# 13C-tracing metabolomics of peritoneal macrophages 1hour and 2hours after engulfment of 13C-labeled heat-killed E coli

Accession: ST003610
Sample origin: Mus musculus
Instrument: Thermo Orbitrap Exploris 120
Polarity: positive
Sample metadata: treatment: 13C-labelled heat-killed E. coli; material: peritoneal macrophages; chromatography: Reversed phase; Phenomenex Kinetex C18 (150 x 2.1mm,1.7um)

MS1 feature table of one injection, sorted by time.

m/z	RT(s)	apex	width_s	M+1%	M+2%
255.145	38	1.7e5	1	-	-
120.084	38	1.4e5	1	-	-
332.095	38	1.2e5	1	-	-
263.087	38	1.1e5	2	-	-
406.132	38	9.9e4	2	-	-
205.082	38	9.5e4	2	-	-
310.113	38	7.2e4	1	-	-
213.085	38	7.2e4	2	-	-
389.973	39	2.2e5	2	-	-
325.043	39	1.5e5	1	-	-
277.103	39	1.4e5	1	-	-
347.025	39	1.4e5	2	-	-
244.079	39	9.7e4	1	-	-
134.118	39	7.7e4	1	-	-
201.087	39	7.7e4	2	-	-
173.092	39	7.7e4	3	-	-
487.950	39	6.8e4	4	-	-
348.070	39	7.9e5	1	9	-
260.197	39	6.4e5	2	12	-
338.182	39	5.9e5	1	17	-
367.991	39	4.7e5	2	11	-
135.084	39	3.2e5	1	-	-
169.595	39	2.9e5	1	-	-
244.093	39	2.8e5	1	-	-
370.052	39	1.7e5	1	-	-
266.075	39	1.6e5	1	-	-
232.129	39	1.6e5	1	-	-
131.104	39	1.5e5	2	-	-
112.051	39	1.2e5	2	-	-
282.179	39	1.2e5	1	-	-
217.118	39	1.1e5	1	-	-
465.968	39	1.0e5	2	-	-
238.928	39	7.9e4	2	-	-
208.982	39	7.8e4	5	-	-
99.014	39	7.1e4	3	-	-
304.161	39	5.5e4	1	-	-
364.065	39	8.6e5	1	11	-
247.042	39	6.1e5	1	7	-
230.096	39	4.6e5	1	-	-
324.059	39	3.7e5	1	-	-
274.187	39	2.8e5	1	-	-
386.047	39	2.1e5	2	-	-
346.041	39	1.3e5	1	-	-
263.016	39	7.4e4	2	-	-
134.081	39	6.9e4	1	-	-
144.605	39	6.7e5	1	-	-
205.118	39	6.4e5	1	-	-
187.108	39	5.2e5	1	-	-
349.054	39	1.6e5	1	-	-
271.153	39	1.5e5	1	-	-
287.117	39	1.2e5	1	-	-
161.128	39	1.1e5	1	-	-
162.076	39	9.3e4	1	-	-
99.014	39	5.9e4	1	-	-
288.203	40	7.2e5	2	10	-
413.746	40	5.4e5	1	-	-
246.145	40	4.2e5	1	-	-
307.083	40	4.0e5	1	23	-
405.209	40	3.7e5	1	15	-
188.107	40	3.4e5	1	-	-
161.597	40	3.3e5	1	-	-
383.712	40	2.6e5	1	-	-
606.546	40	2.0e5	1	-	-
413.244	40	1.9e5	1	-	-
256.850	40	1.9e5	1	-	-
374.707	40	1.9e5	1	-	-
473.266	40	1.6e5	1	-	-
436.243	40	1.6e5	1	-	-
152.076	40	1.5e5	1	-	-
179.128	40	1.5e5	1	-	-
485.237	40	1.3e5	1	-	-
519.299	40	1.2e5	1	-	-
327.059	40	1.1e5	1	-	-
494.258	40	9.8e4	1	-	-
766.418	40	9.3e4	1	-	-
472.765	40	6.0e4	1	-	-
182.081	40	1.0e6	1	10	-
219.134	40	7.9e5	1	9	-
330.073	40	5.8e5	1	9	-
123.103	40	5.3e5	1	-	-
175.108	40	4.5e5	1	-	-
269.161	40	4.2e5	1	13	-
291.070	40	4.0e5	1	12	-
248.149	40	3.1e5	1	-	-
247.129	40	3.0e5	1	-	-
322.187	40	2.9e5	1	-	-
260.160	40	2.7e5	1	-	-
269.088	40	2.7e5	1	-	-
294.181	40	2.3e5	1	-	-
233.150	40	2.3e5	1	-	-
269.113	40	2.2e5	1	-	-
243.183	40	2.1e5	1	-	-
310.140	40	2.0e5	1	-	-
307.044	40	1.8e5	1	-	-
194.118	40	1.6e5	1	-	-
268.104	40	1.5e5	1	-	-
246.181	40	1.5e5	2	-	-
485.438	40	1.3e5	1	-	-
198.160	40	1.2e5	1	-	-
213.123	40	1.0e5	1	-	-
352.055	40	9.8e4	1	-	-
310.176	40	9.8e4	2	-	-
303.145	40	9.1e4	1	-	-
517.275	40	9.1e4	1	-	-
169.036	40	8.7e4	2	-	-
191.111	40	8.6e4	1	-	-
359.204	40	8.6e4	1	-	-
210.112	40	7.4e4	1	-	-
170.081	40	7.0e4	1	-	-
202.180	40	7.0e4	1	-	-
241.155	40	6.4e4	1	-	-
296.124	40	6.3e4	1	-	-
198.087	40	6.0e4	1	-	-
163.054	40	5.8e4	1	-	-
513.262	40	5.6e4	1	-	-
189.123	40	5.7e5	2	8	-
261.144	40	2.5e5	1	-	-
102.128	40	2.1e5	1	-	-
218.139	40	1.8e5	1	-	-
165.055	40	1.6e5	1	-	-
441.788	40	7.9e4	2	73	-
207.080	40	6.3e4	2	-	-
229.155	40	6.0e4	1	-	-
294.861	40	5.6e4	2	46	-
253.118	40	3.1e5	4	12	-
261.058	40	2.2e5	3	-	-
203.139	40	2.2e5	2	-	-
271.075	40	1.1e5	1	-	-
294.145	40	6.1e4	3	-	-
169.986	41	1.5e5	2	-	-
221.095	41	5.7e4	3	-	-
159.028	41	1.7e5	3	-	-
215.139	41	6.0e4	3	-	-
137.119	41	6.0e4	3	-	-
126.022	42	4.8e5	3	-	-
122.027	42	1.8e5	3	-	-
150.128	42	9.1e4	4	-	-
90.008	42	5.9e4	2	-	-
147.076	42	6.0e5	3	5	-
153.139	42	1.1e5	4	-	-
110.522	42	8.1e4	1	-	-
149.940	42	8.0e4	5	-	-
130.050	42	2.7e5	3	-	-
121.088	42	2.6e5	4	-	-
258.110	42	2.4e5	3	9	-
302.020	42	7.7e4	7	-	-
172.956	42	6.4e5	5	5	29
138.122	42	5.4e5	6	-	-
229.907	42	1.4e5	3	-	-
236.957	42	1.4e5	5	-	-
230.096	42	8.2e4	3	-	-
217.155	42	7.4e4	4	-	-
383.983	42	6.4e4	4	-	-
91.113	42	5.5e4	4	-	-
86.097	43	7.5e5	4	-	-
403.233	43	5.8e5	62	-	-
448.291	43	9.5e4	2	-	-
329.160	43	8.3e4	6	-	-
136.115	43	5.4e4	4	-	-
381.986	43	2.1e5	4	-	-
443.986	43	2.1e5	4	13	-
171.149	43	1.7e5	62	-	-
224.948	43	1.2e5	7	-	-
560.079	43	1.2e5	5	21	-
291.907	43	1.1e5	4	-	-
195.968	43	1.1e5	6	-	-
218.984	43	1.1e5	5	-	-
177.958	43	7.2e4	5	-	-
126.987	43	5.8e4	8	-	-
315.080	43	9.1e5	3	11	-
187.000	43	1.5e5	11	-	-
211.941	43	1.4e5	6	-	-
193.930	43	2.7e5	6	-	-
234.957	43	2.2e5	5	-	-
110.522	43	9.8e4	2	-	-
146.027	44	1.3e5	5	-	-
344.014	44	1.1e5	8	-	-
349.018	44	9.4e4	7	-	-
76.039	44	5.8e4	8	-	-
202.078	44	8.1e5	1	-	-
137.046	44	7.5e5	5	5	-
343.212	44	1.5e5	62	-	-
155.075	44	1.1e5	5	-	-
72.081	44	9.0e4	4	-	-
104.053	44	8.5e4	4	-	-
69.045	44	7.0e4	14	-	-
168.983	44	1.5e5	7	-	-
102.034	44	6.2e5	14	-	-
125.986	44	2.1e5	48	-	-
167.013	44	1.2e5	61	-	-
178.991	44	1.1e5	60	-	-
145.990	44	7.4e4	7	-	-
100.076	45	1.8e5	61	-	-
127.979	45	1.2e5	6	-	-
151.035	45	8.6e4	60	-	-
105.520	45	9.6e4	8	-	-
202.078	45	7.9e5	2	-	-
140.996	45	7.6e4	12	-	-
103.019	45	5.4e4	5	-	-
112.018	46	5.6e5	8	-	-
159.969	46	3.7e5	4	-	-
153.041	46	1.8e5	6	-	-
133.032	46	1.8e5	5	-	-
181.996	46	7.8e4	12	-	-
165.983	46	5.4e4	14	-	-
186.993	46	1.4e5	12	-	-
83.536	46	8.4e4	33	-	-
182.029	46	9.3e4	8	-	-
100.510	46	6.9e5	14	-	-
186.009	46	5.5e4	9	-	-
99.531	47	3.2e5	43	-	-
486.961	47	7.0e4	13	-	-
173.980	48	8.9e4	13	-	-
190.988	48	2.4e5	14	6	-
170.982	48	1.2e5	12	-	-
144.982	48	6.9e4	58	-	-
214.004	49	1.2e5	15	-	-
142.967	49	6.8e4	13	-	-
128.951	49	2.7e5	56	-	-
173.977	49	5.5e4	15	-	-
168.013	50	6.8e4	10	-	-
81.521	50	8.4e5	10	-	-
101.509	50	9.4e4	59	-	-
169.977	51	1.7e5	31	-	-
202.078	51	7.9e5	4	-	-
186.981	51	1.1e5	59	-	-
146.961	52	8.0e4	56	-	-
202.078	52	7.9e5	4	-	-
81.521	53	8.7e5	3	-	-
138.122	53	5.7e5	7	-	-
203.086	53	1.6e5	62	-	-
86.097	53	8.3e5	8	3	-
136.115	53	5.9e4	8	-	-
184.986	54	3.0e5	59	-	-
283.263	54	1.0e5	62	-	-
186.956	54	4.0e5	5	-	-
91.113	54	6.0e4	9	-	-
182.985	54	9.6e5	13	-	-
159.969	54	4.3e5	14	-	-
158.003	55	3.1e5	13	-	-
91.028	55	1.1e5	17	-	-
186.956	56	4.2e5	2	-	-
158.003	56	3.1e5	1	5	-
239.103	57	7.7e4	7	-	-
181.996	57	6.7e4	6	-	-
138.122	57	5.3e5	4	-	-
70.013	57	3.1e5	26	-	-
111.020	57	1.1e6	4	-	-
202.078	57	8.2e5	6	-	-
79.018	57	4.6e5	28	-	-
158.003	59	3.2e5	12	-	-
261.145	59	1.6e5	8	-	-
80.050	59	7.5e4	43	-	-
203.081	59	1.6e5	62	-	-
161.970	59	5.7e4	57	-	-
383.712	59	6.9e4	3	-	-
131.974	60	2.8e5	58	-	-
182.985	60	1.0e6	6	-	-
189.123	60	2.5e5	7	-	-
195.993	60	2.0e5	15	-	-
203.139	60	1.8e5	8	-	-
232.980	60	6.2e4	6	-	-
68.994	61	1.4e5	43	-	-
126.972	61	1.2e5	57	-	-
83.038	61	6.7e4	26	-	-
186.956	62	5.4e5	6	-	-
112.018	62	5.0e5	13	-	-
202.078	63	7.8e5	2	-	-
97.515	63	3.9e5	23	-	-
269.113	63	9.7e4	5	17	-
81.521	63	9.0e5	10	-	-
119.528	63	5.8e4	40	-	-
82.537	63	6.9e5	26	-	-
159.969	63	4.2e5	4	-	-
113.964	63	9.8e5	21	3	-
154.990	63	5.4e5	59	-	-
156.991	64	8.9e4	55	-	-
102.034	64	5.9e5	10	-	-
181.996	64	6.9e4	5	26	-
117.960	64	5.8e4	48	-	-
159.969	64	3.9e5	1	-	-
171.993	64	3.1e5	12	-	-
253.118	65	3.6e5	9	12	-
202.078	65	7.9e5	4	-	-
159.969	65	4.4e5	3	-	-
90.507	66	3.6e5	45	-	-
195.993	66	2.3e5	41	-	-
181.996	66	7.1e4	4	-	-
201.008	66	3.1e5	49	-	-
294.145	67	5.5e4	10	-	-
171.993	67	3.5e5	6	5	-
81.521	67	8.7e5	3	-	-
143.040	67	8.1e4	52	-	-
130.008	67	6.4e4	56	-	-
167.999	69	8.5e4	55	-	-
85.084	69	7.8e4	48	-	-
155.003	69	6.6e4	44	-	-
111.969	69	6.5e4	57	-	-
219.019	69	5.5e4	48	-	-
113.964	69	9.8e5	15	-	-
100.014	69	1.2e5	34	-	-
83.038	70	6.5e4	1	-	-
90.009	70	2.3e5	61	-	-
115.964	70	1.2e5	54	-	-
176.972	70	5.3e5	21	-	-
200.972	70	3.6e5	29	-	-
202.078	70	8.0e5	6	-	-
181.996	70	7.4e4	5	27	-
180.990	70	6.8e4	58	-	-
118.528	71	2.4e5	35	-	-
217.155	71	1.2e5	11	-	-
255.232	71	1.1e5	62	-	-
111.020	71	1.1e6	9	-	-
170.096	71	1.1e5	61	13	-
88.023	72	8.1e4	33	-	-
82.537	73	7.0e5	34	-	-
267.134	73	5.5e4	11	-	-
148.977	73	2.5e5	45	-	-
73.532	73	1.4e5	25	-	-
181.996	73	7.1e4	2	-	-
130.967	74	2.2e5	47	-	-
156.966	74	1.3e5	46	-	-
236.939	74	6.9e4	46	-	-
158.003	74	3.3e5	7	-	-
139.963	75	7.5e4	57	-	-
158.003	76	3.1e5	1	-	-
202.078	77	8.0e5	4	-	-
404.236	78	1.2e5	62	-	-
79.018	79	4.8e5	28	-	-
70.013	79	3.3e5	30	-	-
87.081	79	1.4e5	47	-	-
101.096	79	1.1e5	51	-	-
170.488	79	7.4e4	56	-	-
223.988	79	4.2e5	38	-	-
182.962	79	8.4e4	58	-	-
158.003	80	3.2e5	6	-	-
119.086	80	2.1e5	61	-	-
183.989	80	6.3e4	58	-	-
113.964	80	9.3e5	2	-	-
176.972	80	5.1e5	27	-	-
159.969	80	5.0e5	33	-	-
199.988	80	3.1e5	27	-	-
77.999	80	2.5e5	38	-	-
120.081	80	2.3e5	17	10	-
111.020	81	9.6e5	2	-	-
175.116	81	2.0e5	15	-	-
167.090	81	2.1e5	15	-	-
113.964	82	9.0e5	20	-	-
87.004	82	3.4e5	56	-	-
83.038	82	6.3e4	6	-	-
81.521	83	9.0e5	2	-	-
202.078	83	8.0e5	5	-	-
110.542	83	9.4e4	59	-	-
91.028	83	1.4e5	37	-	-
176.013	83	9.2e4	57	-	-
111.550	83	5.8e4	42	-	-
276.897	84	6.1e4	46	-	-
182.985	84	1.0e6	40	-	-
141.959	84	1.0e6	58	-	-
81.521	84	8.6e5	2	-	-
154.967	85	1.2e5	52	-	-
182.029	85	5.8e4	38	-	-
304.892	86	5.4e4	45	-	-
99.531	86	2.9e5	18	-	-
143.997	86	9.1e4	59	-	-
81.521	87	7.7e5	2	-	-
202.078	87	7.8e5	5	-	-
105.016	88	5.9e4	9	-	-
81.521	90	7.9e5	19	-	-
202.078	90	7.7e5	5	-	-
125.986	90	1.8e5	11	-	-
249.127	90	6.8e4	9	-	-
279.093	90	2.0e5	62	-	-
186.131	91	7.0e4	50	-	-
219.134	91	4.7e5	12	10	-
223.064	92	8.9e4	53	-	-
114.074	92	1.0e5	51	-	-
141.114	94	3.0e5	61	-	-
223.988	94	4.4e5	22	-	-
200.972	94	4.1e5	29	-	-
246.145	94	1.6e5	13	-	-
83.038	94	5.5e4	8	-	-
202.078	97	7.8e5	8	-	-
186.956	97	7.5e5	39	-	-
260.160	98	9.9e4	8	-	-
199.988	99	3.2e5	20	-	-
204.967	99	1.3e5	43	-	-
194.118	99	2.3e5	2	10	-
102.128	99	2.2e5	3	-	-
578.024	99	5.6e4	1	-	-
720.389	100	2.4e5	1	-	-
719.887	100	1.5e5	1	-	-
718.884	100	7.5e4	1	120	-
210.112	100	6.6e4	2	-	-
223.108	100	7.3e5	2	12	-
757.412	100	4.5e5	1	-	-
237.123	100	3.1e5	2	12	-
755.907	100	1.2e5	1	150	-
517.275	100	1.1e5	1	-	-
505.277	100	6.3e4	1	-	-
